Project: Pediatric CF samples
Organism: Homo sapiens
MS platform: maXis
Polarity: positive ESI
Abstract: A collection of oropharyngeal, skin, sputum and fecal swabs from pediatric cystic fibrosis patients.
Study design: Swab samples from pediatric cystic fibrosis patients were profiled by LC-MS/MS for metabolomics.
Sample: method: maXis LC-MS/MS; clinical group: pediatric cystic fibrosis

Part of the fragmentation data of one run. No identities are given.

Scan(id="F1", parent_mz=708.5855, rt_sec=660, peak_mz=[111.0789,167.1057,227.1991,228.2009,311.2919,312.3011,365.1342,366.1429,367.1427,397.2687,643.4438,705.4619,705.5088,708.5847], height=[4,4,33,4,5,3,100,19,6,3,3,4,5,39])

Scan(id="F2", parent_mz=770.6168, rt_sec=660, peak_mz=[129.0533,175.0666,195.1352,284.2711,337.1023,457.2668,486.3425,496.8258,629.4520,766.5894,767.5995,768.6057,768.7382,770.6158], height=[4,4,5,7,6,5,5,4,4,11,100,85,5,71])

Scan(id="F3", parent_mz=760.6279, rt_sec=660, peak_mz=[133.0900,245.2294,271.2469,283.2621,307.2615,308.2646,309.2791,310.2762,323.2550,324.2610,338.1099,445.2287,757.5795,758.5809], height=[5,5,4,71,100,24,14,6,33,11,7,7,63,44])

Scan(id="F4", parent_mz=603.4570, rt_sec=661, peak_mz=[157.1138,227.2006,281.2506,283.2688,295.2703,317.1699,318.1764,319.1856,320.1906,365.1397,366.1458,601.4449,601.4881,603.4548], height=[7,37,6,6,6,28,8,100,23,6,8,13,6,52])

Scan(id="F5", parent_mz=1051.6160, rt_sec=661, peak_mz=[149.0915,161.1308,241.1989,275.2051,311.2216,409.2795,453.0314,527.1020,583.1732,640.2302,826.4164,884.6076,1049.6083,1051.6168], height=[6,9,8,6,7,6,8,6,8,10,7,8,21,100])

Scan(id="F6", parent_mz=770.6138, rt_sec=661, peak_mz=[68.9933,95.0871,261.2502,263.1045,267.1636,283.2623,284.2597,337.1110,423.3656,766.5767,767.5958,767.7028,768.6015,770.6157], height=[4,6,4,4,5,10,7,4,5,4,100,5,71,63])

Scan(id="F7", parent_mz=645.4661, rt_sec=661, peak_mz=[245.2285,281.2539,283.2615,331.1519,333.1601,333.2034,337.1006,360.2237,361.2007,371.2381,439.3817,483.3611,643.4561,645.4695], height=[9,9,23,10,9,9,10,9,12,8,8,14,41,100])

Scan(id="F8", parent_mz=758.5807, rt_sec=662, peak_mz=[227.2024,307.2619,308.2747,323.2574,324.2563,337.1163,411.3589,445.2303,630.4546,754.6143,755.5716,756.5667,756.6176,758.5831], height=[9,60,6,63,7,9,13,16,7,14,15,9,14,100])

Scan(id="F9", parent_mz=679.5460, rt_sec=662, peak_mz=[283.2237,283.2620,284.2665,285.2705,337.1040,338.1066,365.1343,366.1386,367.1398,677.4768,677.5294,679.5462], height=[2,62,17,3,42,11,100,27,4,2,25,73])

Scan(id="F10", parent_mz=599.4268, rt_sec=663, peak_mz=[121.0988,151.1110,177.0889,279.1975,315.1566,317.1681,319.1880,341.2051,411.3550,412.3646,443.3445,444.3516,485.3636,597.4135], height=[19,26,14,14,15,31,100,14,34,16,74,28,23,17])

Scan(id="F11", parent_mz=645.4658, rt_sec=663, peak_mz=[137.1359,195.1027,233.0737,283.2630,295.2612,331.1540,333.1686,335.1812,361.2318,363.2623,642.4787,643.4497,643.5098,645.4695], height=[11,11,11,32,15,19,29,20,13,14,12,22,19,100])

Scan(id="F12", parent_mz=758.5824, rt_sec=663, peak_mz=[227.1982,228.2039,307.2596,323.2568,324.2617,337.1034,445.2226,475.2951,755.5287,755.5762,755.6241,756.5303,756.5869,758.5811], height=[12,13,72,58,7,9,10,8,12,17,12,11,9,100])

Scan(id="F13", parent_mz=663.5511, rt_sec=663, peak_mz=[111.1152,177.1122,179.1412,227.1987,228.2049,283.2631,307.2654,309.2742,311.2535,311.2932,365.1357,660.4874,661.4954,663.5460], height=[9,7,7,51,8,11,16,13,9,12,6,7,28,100])

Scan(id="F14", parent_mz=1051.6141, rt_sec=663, peak_mz=[141.0889,191.1237,283.1798,307.2606,360.8301,435.3198,547.0996,674.5058,695.3023,781.5194,826.4276,1048.7465,1049.5985,1051.6161], height=[4,5,7,4,4,4,4,4,5,5,5,4,36,100])

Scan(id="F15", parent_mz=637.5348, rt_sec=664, peak_mz=[189.1311,229.1053,277.1845,283.2031,284.2646,293.1769,311.1903,325.2093,327.2275,337.1117,365.1360,385.2270,635.5167,637.5301], height=[4,3,5,3,3,4,5,6,3,3,3,4,100,100])

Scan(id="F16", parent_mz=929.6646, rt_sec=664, peak_mz=[115.0746,117.0892,159.1319,175.1314,186.1214,206.1353,227.1941,233.1690,244.1591,291.2101,791.6016,853.5874,926.6771,927.6700], height=[66,64,56,54,62,53,50,100,45,50,47,44,64,64])

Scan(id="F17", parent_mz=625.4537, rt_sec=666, peak_mz=[115.0772,175.1336,233.1763,261.1883,291.2172,323.2545,342.2152,447.2856,467.3022,505.3332,563.3760,621.4152,622.4564,623.4603], height=[15,49,33,20,14,27,16,44,20,18,22,28,15,100])

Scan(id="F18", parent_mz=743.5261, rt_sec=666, peak_mz=[117.0916,157.1255,175.1340,233.1721,262.2555,309.2781,389.2558,447.2953,505.3311,562.5154,679.4570,737.4998,741.5219,741.5660], height=[16,21,21,25,15,100,18,34,22,32,15,16,20,28])

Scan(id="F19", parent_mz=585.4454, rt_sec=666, peak_mz=[109.0638,119.0849,133.0247,137.1316,151.1097,195.1364,250.1910,283.2592,301.1757,302.1773,305.1715,403.9706,583.4514,585.4526], height=[5,4,4,4,6,4,5,6,100,23,5,4,5,21])

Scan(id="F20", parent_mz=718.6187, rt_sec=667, peak_mz=[109.1010,239.1474,245.2238,283.2631,284.2653,307.2625,308.2670,309.2783,323.2574,324.2590,325.3073,421.3549,715.5502,718.6240], height=[3,4,3,100,15,62,12,7,29,5,3,4,8,4])

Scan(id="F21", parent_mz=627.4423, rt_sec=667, peak_mz=[117.0926,157.1214,175.1347,233.1700,307.2628,323.2576,389.2486,447.2948,503.3143,505.3363,621.4172,624.4711,625.4780,625.5191], height=[61,64,68,52,100,72,74,49,42,80,44,76,67,54])

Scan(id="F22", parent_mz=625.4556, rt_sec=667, peak_mz=[117.0898,157.1214,175.1336,186.1235,211.0918,233.1776,323.2575,371.2409,389.2425,447.2943,505.3310,563.3763,621.4161,623.4666], height=[14,12,14,11,25,10,15,12,13,32,14,10,17,100])

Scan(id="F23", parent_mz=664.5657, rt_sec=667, peak_mz=[185.1280,227.1997,228.2027,283.2458,310.2817,311.2952,313.3018,325.2007,341.1976,360.2605,365.1317,661.4752,662.5007,664.5563], height=[3,100,17,3,3,5,4,7,4,3,6,3,7,31])

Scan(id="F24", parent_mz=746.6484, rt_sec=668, peak_mz=[309.2777,310.2812,311.2901,337.1053,409.2757,438.2861,448.2949,467.3055,737.5094,743.5638,744.5419,744.5969,744.8373,746.6520], height=[100,26,7,3,3,6,3,3,4,4,7,4,7,8])

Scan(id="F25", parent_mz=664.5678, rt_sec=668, peak_mz=[133.0843,147.1259,227.1990,228.2033,281.2492,284.2639,309.2719,311.2842,325.1961,595.4489,661.4976,661.5381,662.4655], height=[3,2,100,21,2,2,3,4,2,2,4,4,3])

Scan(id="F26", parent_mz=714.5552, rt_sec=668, peak_mz=[228.2017,282.2790,307.2624,309.2825,321.2348,323.2564,324.2557,367.3508,421.3547,645.4479,646.4340,711.5839,712.5532,714.5594], height=[13,7,48,7,8,58,9,7,7,21,11,18,10,100])

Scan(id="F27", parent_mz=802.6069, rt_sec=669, peak_mz=[123.1144,227.1972,233.1781,307.2660,323.2625,337.0992,365.1330,621.4347,737.5007,795.5420,798.6337,799.6238,800.6104,802.6078], height=[12,15,15,17,63,28,14,12,14,12,13,17,12,100])

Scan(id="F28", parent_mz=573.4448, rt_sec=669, peak_mz=[122.1069,190.1094,227.1967,255.2202,261.1092,261.1445,262.1495,289.1781,337.1080,365.1380,411.3597,412.3623,557.4452,573.4445], height=[5,5,7,6,10,100,16,12,15,6,36,8,6,44])

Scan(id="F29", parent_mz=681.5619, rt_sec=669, peak_mz=[243.1040,283.2577,284.2672,337.1039,338.1072,365.1348,366.1371,367.1436,399.2036,678.5388,679.5467,681.5630], height=[3,6,4,34,11,95,22,5,2,6,65,100])

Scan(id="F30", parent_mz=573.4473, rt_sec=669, peak_mz=[191.1203,261.1111,261.1450,262.1480,283.2611,292.1992,318.2121,337.1010,338.0963,365.1337,411.3564,412.3661,571.4349,573.4500], height=[3,17,100,13,3,4,3,9,3,4,34,11,4,25])

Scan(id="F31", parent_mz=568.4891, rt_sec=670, peak_mz=[109.0605,151.0760,163.1093,168.1061,181.1197,185.1286,282.2793,346.3450,411.3606,412.3629,499.3747,533.4872,565.4482,565.6492], height=[22,84,22,18,35,22,24,19,100,31,20,19,21,19])

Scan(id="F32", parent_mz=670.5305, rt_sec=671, peak_mz=[165.0903,227.1960,228.2025,279.2331,307.2650,323.2584,325.1969,385.2267,387.2207,387.2437,667.5158,667.5562,668.5364,670.5294], height=[4,5,5,7,22,35,5,6,7,6,8,6,8,100])

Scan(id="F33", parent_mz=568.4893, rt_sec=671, peak_mz=[121.1045,145.1019,151.0770,163.1079,185.1302,187.1555,226.9471,261.1448,261.2183,299.3019,365.1362,411.3611,500.3408,566.4922], height=[36,31,76,33,25,25,29,39,28,23,25,100,29,32])

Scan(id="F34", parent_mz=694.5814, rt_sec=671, peak_mz=[149.0944,151.1109,157.1022,209.1533,227.1995,283.2563,312.2911,413.2603,423.3506,580.4368,691.5099,691.5982,692.5797,694.5742], height=[9,7,7,7,100,13,7,7,8,7,23,10,8,28])

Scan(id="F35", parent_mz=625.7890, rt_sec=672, peak_mz=[157.1203,175.1312,186.1247,215.1432,291.2112,323.2574,380.2454,389.2494,447.2891,505.3358,563.3737,564.3774,621.4158,623.5183], height=[37,80,52,42,44,42,37,100,66,85,63,42,66,36])

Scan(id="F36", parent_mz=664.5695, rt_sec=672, peak_mz=[227.1999,228.2052,664.5647], height=[100,13,12])

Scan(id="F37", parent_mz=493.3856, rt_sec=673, peak_mz=[111.0452,149.0986,182.8977,202.9214,269.1349,270.1348,271.1429,351.2635,381.2624,382.2651,447.3600,476.4335,493.3888], height=[6,5,5,4,29,9,4,4,100,11,5,4,95])

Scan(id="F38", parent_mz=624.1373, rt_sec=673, peak_mz=[117.0921,157.1237,175.1316,227.1981,273.1859,291.2153,389.2485,438.2880,447.2956,505.3327,563.3832,621.4211,621.4641,621.5170], height=[93,34,100,41,32,44,90,37,87,87,51,35,43,36])

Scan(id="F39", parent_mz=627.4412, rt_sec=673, peak_mz=[117.0914,157.1199,175.1337,233.1719,307.2625,323.2590,389.2498,447.2929,448.2923,505.3303,506.3369,563.3721,621.4139,625.4992], height=[40,16,23,20,31,31,22,34,13,24,13,27,34,100])

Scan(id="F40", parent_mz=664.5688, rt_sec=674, peak_mz=[227.1998,228.2038,311.2911,664.5609], height=[100,16,3,11])

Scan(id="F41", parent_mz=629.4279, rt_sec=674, peak_mz=[117.0920,175.1316,283.2604,307.2630,323.2542,324.2623,389.2467,438.2838,447.2910,467.3050,505.3318,563.3755,626.5016,627.5003], height=[19,20,100,76,51,23,21,28,34,22,30,23,37,20])

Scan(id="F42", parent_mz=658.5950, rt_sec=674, peak_mz=[151.1117,227.1982,307.2711,309.2805,310.2781,311.2938,345.1998,345.2384,346.2412,353.3387,375.2132,377.2341,655.5072,656.5084], height=[7,7,6,100,20,20,15,13,8,7,13,7,26,16])

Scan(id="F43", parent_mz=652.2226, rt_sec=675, peak_mz=[227.1994,228.2047,337.1024,338.1055,339.1054], height=[11,2,100,18,3])

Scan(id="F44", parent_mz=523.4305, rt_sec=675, peak_mz=[90.9763,123.1136,169.9896,191.0287,227.2041,230.2216,252.8727,270.3144,364.2848,381.3129,382.3283,521.3905,521.4564,523.4335], height=[8,6,6,5,6,6,5,7,6,7,6,5,8,100])

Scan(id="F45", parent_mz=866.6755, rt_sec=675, peak_mz=[153.0906,219.1043,283.2607,338.1126,339.0975,579.4072,582.4116,783.6467,862.6689,863.6090,863.6501,863.6967,864.7028,866.6752], height=[9,10,23,11,8,17,10,8,11,16,26,24,16,100])

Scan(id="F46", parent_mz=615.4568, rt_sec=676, peak_mz=[99.0835,115.0779,131.0877,227.1973,301.1479,309.2810,311.3002,315.0952,317.1715,318.1719,612.4868,613.4409,613.4860,615.4580], height=[17,12,11,22,12,16,20,20,100,21,14,27,13,48])

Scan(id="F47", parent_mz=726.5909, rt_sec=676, peak_mz=[147.1194,233.1753,262.2488,263.2532,280.2602,281.2271,283.2563,286.2741,381.3738,546.5189,722.5587,723.5756,724.5733,726.5894], height=[7,5,32,12,8,5,7,6,6,9,5,50,36,100])

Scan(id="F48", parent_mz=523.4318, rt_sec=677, peak_mz=[97.1003,111.0776,146.1070,180.9889,191.1109,228.2001,261.0989,320.8570,323.2680,337.1048,383.3156,490.4683,521.4515,523.4345], height=[6,6,7,5,6,4,7,4,6,8,7,5,7,100])

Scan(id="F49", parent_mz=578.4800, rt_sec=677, peak_mz=[125.0965,133.1026,227.2007,228.1989,261.1117,284.2622,291.1898,307.1534,319.2195,365.1303,443.3475,515.4146,575.4603,578.4808], height=[23,23,100,33,26,20,19,19,28,28,42,22,41,78])

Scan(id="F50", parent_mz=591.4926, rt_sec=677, peak_mz=[139.1083,152.9913,181.0027,277.2096,283.2646,283.3372,291.2066,307.1818,333.2011,396.3810,588.4180,588.5548,589.4448,591.4929], height=[9,9,10,8,41,9,11,7,21,7,19,10,80,100])

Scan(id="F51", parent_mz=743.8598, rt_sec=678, peak_mz=[117.0919,157.1234,175.1328,233.1732,271.2596,309.2798,397.3789,447.2901,496.3170,505.3340,563.3745,679.4568,738.5066,741.5663], height=[61,31,65,26,24,100,27,53,28,28,29,33,25,55])

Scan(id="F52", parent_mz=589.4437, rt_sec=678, peak_mz=[95.0864,210.1278,263.2312,275.1244,283.2619,284.2670,303.1931,307.2649,331.2351,333.1998,420.4228,587.4254,587.5423,589.4424], height=[9,6,6,8,60,14,7,13,6,9,6,80,11,100])

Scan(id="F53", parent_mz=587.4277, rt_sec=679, peak_mz=[99.0466,125.0590,168.1178,209.1141,263.2384,283.2619,284.2639,297.2763,303.1857,307.2578,323.2554,323.2836,443.3425,587.4290], height=[8,7,9,18,7,77,13,9,11,15,8,8,8,100])

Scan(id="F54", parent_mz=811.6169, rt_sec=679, peak_mz=[226.9516,227.2014,241.2144,255.2298,256.2305,309.2751,322.2050,365.1333,493.3844,494.3924,809.5560,809.6039,809.6383,811.6122], height=[39,37,34,48,22,28,23,44,24,35,23,30,29,100])

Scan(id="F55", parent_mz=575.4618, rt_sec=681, peak_mz=[185.0908,185.1890,227.1992,228.2011,255.2212,261.1144,261.1445,317.1997,319.2219,320.2292,337.1047,365.1521,573.4406,575.4653], height=[5,4,100,17,5,7,12,6,28,12,13,7,10,83])

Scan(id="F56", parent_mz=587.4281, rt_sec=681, peak_mz=[127.1192,137.0996,191.1048,209.1151,283.2613,284.2672,303.1861,307.2581,323.2557,329.2217,489.3821,584.4728,585.4396,587.4235], height=[7,6,8,11,80,8,12,21,12,11,7,7,10,100])

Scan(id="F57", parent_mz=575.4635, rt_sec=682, peak_mz=[83.0884,227.1996,228.2005,261.1072,261.1357,283.2599,319.2199,320.2318,337.1066,338.1126,365.1379,365.1736,573.4471,575.4650], height=[6,100,22,4,5,6,37,11,21,5,4,4,16,90])

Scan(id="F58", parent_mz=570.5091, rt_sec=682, peak_mz=[127.1076,135.1171,161.1292,169.1234,170.1229,181.1581,191.1572,279.2320,280.2385,287.1615,309.2800,444.3582,567.4559,568.4594], height=[18,19,13,37,13,11,11,100,15,11,11,11,28,18])

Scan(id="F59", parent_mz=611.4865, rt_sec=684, peak_mz=[111.0854,147.1131,228.1959,282.3176,299.1577,301.1470,309.2792,327.1865,327.2260,328.2302,329.2076,365.1347,609.5066,611.4872], height=[8,7,10,8,7,9,14,15,13,7,10,7,25,100])

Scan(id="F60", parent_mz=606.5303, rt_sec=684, peak_mz=[227.1675,227.1993,228.2045,255.2351,261.1058,307.0850,319.1902,322.2041,337.1005,365.1361,496.3243,603.4643,604.4544,604.4850], height=[8,100,16,6,13,6,31,8,12,15,6,20,10,13])

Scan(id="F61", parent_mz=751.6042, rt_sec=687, peak_mz=[117.0909,205.1958,227.1980,228.2055,309.2787,310.2794,311.2893,312.2936,403.2761,748.5599,749.5195,749.5703,749.5994,751.6024], height=[5,4,38,5,13,11,9,4,4,7,4,7,7,100])

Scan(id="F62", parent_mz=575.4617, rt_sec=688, peak_mz=[227.1996,228.2032,319.2237,320.2254,321.2380,575.4611], height=[100,16,25,4,7,54])

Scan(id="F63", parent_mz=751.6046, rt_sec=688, peak_mz=[177.1118,227.1977,228.2022,255.2409,309.2792,310.2879,311.2870,411.3633,625.4693,747.6519,748.5762,748.6478,749.6007,751.6019], height=[4,38,5,4,13,6,7,4,5,4,5,4,7,100])

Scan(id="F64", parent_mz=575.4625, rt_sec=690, peak_mz=[227.1999,228.2033,319.2228,337.1064,573.4471,575.4642], height=[100,12,15,3,3,29])

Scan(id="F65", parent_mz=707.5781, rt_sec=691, peak_mz=[227.1987,228.2040,267.1582,309.2762,310.2769,311.2957,337.1074,365.1341,366.1363,367.1413,411.3535,705.5323,705.6159,707.5771], height=[32,10,3,12,6,10,5,100,20,3,3,2,3,93])

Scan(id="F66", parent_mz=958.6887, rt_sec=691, peak_mz=[115.0767,117.0891,157.1205,175.1321,186.1260,233.1746,273.1820,331.2218,563.3690,679.4480,955.7021,956.2220,956.7457,958.6873], height=[18,41,38,43,25,32,18,27,20,19,38,19,52,100])

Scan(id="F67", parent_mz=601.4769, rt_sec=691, peak_mz=[227.1935,297.2858,298.2805,319.1875,319.2257,320.1839,320.2367,321.2269,337.1026,343.2158,344.2286,365.1311,599.4568,601.4744], height=[12,11,11,100,19,13,12,17,19,52,15,25,31,79])

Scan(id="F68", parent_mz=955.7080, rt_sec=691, peak_mz=[115.0742,117.0913,157.1229,175.1302,215.1582,233.1736,244.1640,264.1795,291.2162,389.2568,563.3741,679.4638,737.4948,955.6963], height=[67,100,52,86,40,59,53,43,70,60,40,56,40,92])

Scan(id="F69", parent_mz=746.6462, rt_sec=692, peak_mz=[309.2767,310.2845,438.2878,496.3241,496.8254,505.3325,525.3359,612.9186,676.5810,679.4531,737.4986,743.5812,744.8383,746.6379], height=[100,28,21,18,9,13,8,9,17,11,13,18,54,10])

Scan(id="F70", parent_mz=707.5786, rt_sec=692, peak_mz=[177.1126,183.0993,227.1998,228.2041,309.2807,310.2805,311.2920,312.2911,365.1349,366.1365,367.1430,704.5316,705.5806,707.5780], height=[2,2,20,4,3,10,10,3,100,16,3,2,2,83])

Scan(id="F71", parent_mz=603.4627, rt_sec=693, peak_mz=[231.1252,255.2243,261.1086,301.1753,302.1772,317.1729,319.1465,319.1879,320.1889,321.2322,365.1333,366.1374,601.4694,603.4624], height=[15,10,9,12,8,19,11,100,20,9,21,9,42,62])

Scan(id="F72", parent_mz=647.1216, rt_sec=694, peak_mz=[117.0931,157.1074,157.1171,175.1316,215.1450,233.1738,331.2239,337.1035,389.2499,409.2683,447.2890,505.3372,563.3714,621.4128], height=[16,11,11,23,17,14,12,100,17,13,30,25,19,14])

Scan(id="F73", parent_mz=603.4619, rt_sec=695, peak_mz=[137.1335,197.1915,255.2330,281.2517,283.2661,319.1873,319.2307,320.1941,344.2283,365.1371,366.1516,600.4907,601.4641,603.4594], height=[11,10,12,13,13,100,17,19,18,29,11,18,34,58])

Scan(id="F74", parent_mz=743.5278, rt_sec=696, peak_mz=[117.0906,157.1262,175.1326,233.1741,284.8694,302.2072,309.2780,389.2515,505.3362,621.4208,676.5808,679.4594,741.5634,743.5295], height=[65,35,100,53,28,33,44,37,41,34,33,33,37,32])

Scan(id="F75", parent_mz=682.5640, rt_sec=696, peak_mz=[227.2022,277.1777,337.1022,338.1094,339.1062,365.1357,366.1393,367.1487,401.2302,427.3524,679.5477,679.5963,680.5527,682.5671], height=[3,3,39,17,3,100,48,4,5,3,6,3,7,61])

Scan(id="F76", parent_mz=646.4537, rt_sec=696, peak_mz=[117.0917,175.1328,186.1231,215.1442,233.1759,291.2148,337.1051,380.2450,389.2495,447.2945,448.2950,505.3330,563.3752,621.4174], height=[87,91,63,41,56,43,63,36,91,100,33,73,87,64])

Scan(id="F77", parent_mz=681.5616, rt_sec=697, peak_mz=[227.2016,283.2644,284.2631,337.1039,338.1081,365.1349,366.1391,367.1422,679.5438,681.5622], height=[3,5,4,48,9,100,27,5,8,76])

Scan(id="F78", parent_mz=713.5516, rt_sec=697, peak_mz=[158.0921,186.1244,282.2797,401.2247,429.2547,429.3005,431.2638,643.4555,676.6622,710.5359,710.5860,711.5079,711.5731,713.5552], height=[10,10,11,21,20,14,12,10,10,16,10,29,31,100])

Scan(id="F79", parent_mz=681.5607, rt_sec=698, peak_mz=[227.1976,255.2295,283.2610,284.2695,337.1039,338.1078,339.1122,365.1348,366.1366,367.1418,679.5410,681.5623], height=[2,6,5,4,43,7,3,100,24,4,8,73])

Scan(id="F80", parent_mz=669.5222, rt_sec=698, peak_mz=[283.2680,310.2778,311.2945,343.2193,365.1353,385.2348,386.2309,599.4495,600.4576,601.4685,648.4290,666.5583,667.5500,669.5237], height=[25,8,19,21,11,61,9,48,23,9,20,21,17,100])

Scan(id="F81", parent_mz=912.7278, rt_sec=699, peak_mz=[177.1120,214.1676,255.2300,256.2323,299.2585,300.2680,333.1656,371.0797,437.3656,547.8665,556.4108,599.4519,910.6906,912.7322], height=[11,11,100,13,12,11,10,10,10,10,12,14,19,67])

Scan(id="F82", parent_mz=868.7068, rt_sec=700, peak_mz=[115.0730,133.0850,177.1118,185.1128,250.1466,255.2317,256.2362,282.2486,327.1965,599.4525,692.6410,865.6915,866.6710,868.7041], height=[8,8,10,10,9,100,9,10,9,15,9,41,54,71])

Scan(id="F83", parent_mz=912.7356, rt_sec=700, peak_mz=[89.0576,108.0932,177.1115,221.1383,249.1498,255.2300,261.1434,377.2331,511.4057,677.5768,909.6464,909.7252,910.7131,912.7324], height=[11,11,11,12,11,100,11,11,14,12,19,21,22,77])

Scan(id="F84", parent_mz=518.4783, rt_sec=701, peak_mz=[95.0814,106.9885,109.1007,123.1109,149.1289,199.1786,207.1407,227.1994,228.1986,262.1851,340.3042,344.7686,365.1361,516.3621], height=[4,5,5,7,4,10,4,100,21,5,5,4,4,5])

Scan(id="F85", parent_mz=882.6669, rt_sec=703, peak_mz=[89.0627,157.1039,228.1649,243.2061,337.3082,488.8305,497.3600,567.4385,569.4628,811.5863,879.6478,880.6207,880.6642,882.6639], height=[8,9,7,7,14,7,7,10,7,10,19,11,14,100])

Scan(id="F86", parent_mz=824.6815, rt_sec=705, peak_mz=[159.1121,255.2303,256.2325,283.2636,299.2615,300.2605,337.1056,343.2784,388.3072,411.3637,412.3650,431.3349,608.4598,824.6831], height=[6,100,31,6,6,5,8,8,5,7,7,6,6,50])

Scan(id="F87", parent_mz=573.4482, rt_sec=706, peak_mz=[111.1140,133.0846,227.1999,233.1128,261.1074,261.1476,269.2505,283.2630,284.2639,291.1942,292.1965,337.1067,365.1352,573.4444], height=[3,6,100,27,5,8,6,11,6,21,3,13,4,9])

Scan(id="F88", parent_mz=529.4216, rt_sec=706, peak_mz=[80.9511,158.9592,173.0780,217.0834,227.2002,228.2040,253.1539,254.9842,365.1376,510.5109,513.3529,513.3862,514.3825,529.4240], height=[3,3,4,5,100,5,3,3,5,3,3,5,2,14])

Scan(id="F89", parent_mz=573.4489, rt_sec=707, peak_mz=[95.0898,177.1085,227.2002,233.1152,233.1822,234.1201,261.1105,263.1673,269.2435,291.1912,337.1072,365.1321,366.1372,573.4450], height=[4,4,100,13,4,7,4,4,4,39,12,4,5,18])

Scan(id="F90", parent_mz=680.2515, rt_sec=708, peak_mz=[207.1358,227.1997,243.0924,255.2316,283.2606,284.2677,337.1026,338.1073,339.1127,361.2340,365.1339,366.1364,367.1405,677.4984], height=[2,3,2,5,8,3,36,11,2,3,100,20,3,3])

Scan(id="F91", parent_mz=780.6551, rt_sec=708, peak_mz=[133.0840,255.2304,256.2325,257.2302,283.2589,284.2623,311.2962,365.1411,581.4285,777.5791,778.5717,778.6068,778.6581,780.6540], height=[7,100,12,6,33,7,9,7,6,11,6,6,8,27])
